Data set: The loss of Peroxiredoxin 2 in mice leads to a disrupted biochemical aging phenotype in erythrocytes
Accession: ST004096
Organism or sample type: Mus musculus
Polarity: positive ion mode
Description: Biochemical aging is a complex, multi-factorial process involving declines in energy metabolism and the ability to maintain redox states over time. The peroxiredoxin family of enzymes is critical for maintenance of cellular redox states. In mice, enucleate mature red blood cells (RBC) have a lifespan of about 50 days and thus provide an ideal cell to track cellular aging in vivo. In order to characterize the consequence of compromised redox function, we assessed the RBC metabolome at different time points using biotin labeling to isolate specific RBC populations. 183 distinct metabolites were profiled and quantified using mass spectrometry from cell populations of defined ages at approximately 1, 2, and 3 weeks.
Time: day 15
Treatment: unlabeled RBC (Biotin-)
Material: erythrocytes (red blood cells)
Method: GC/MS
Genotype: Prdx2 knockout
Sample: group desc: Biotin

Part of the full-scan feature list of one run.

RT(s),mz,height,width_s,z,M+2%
449,58.1,7.3e4,1,-,-
450,227.1,8.5e4,1,-,-
450,241.3,8.9e4,1,-,-
450,72.2,1.1e5,4,-,-
451,66.0,6.7e4,1,-,-
452,148.1,1.0e5,5,-,-
453,191.3,7.0e4,1,-,-
453,76.0,7.3e4,6,-,-
454,206.1,8.8e4,2,-,-
454,58.1,6.8e4,1,-,-
455,72.3,9.5e4,3,-,-
455,146.2,6.3e4,2,-,-
455,191.0,8.7e4,2,-,-
457,146.7,1.5e5,2,-,-
457,69.0,1.1e5,5,-,-
457,209.2,8.3e4,1,-,-
458,86.2,7.4e4,2,-,-
458,76.5,1.1e5,2,-,-
459,252.0,8.8e4,2,-,-
459,210.8,6.5e4,1,-,-
460,206.6,1.1e5,2,-,-
460,174.3,6.4e4,1,-,-
460,146.3,9.6e4,4,-,-
460,70.1,9.6e4,1,-,-
460,188.2,7.5e4,2,-,-
460,74.1,6.6e4,6,-,-
461,230.2,1.4e5,1,-,-
461,163.1,1.7e5,2,-,-
461,76.1,9.8e4,2,-,-
461,133.1,1.0e5,2,-,-
462,148.0,7.4e4,3,-,-
462,221.1,6.4e4,1,-,-
463,206.0,6.9e4,2,-,-
464,281.3,9.7e4,3,-,-
465,124.3,9.4e4,1,-,-
465,71.1,3.0e5,1,-,-
465,58.2,1.3e5,1,-,-
465,198.2,8.8e4,1,-,-
465,123.8,8.8e4,1,-,-
465,70.1,8.9e4,2,-,-
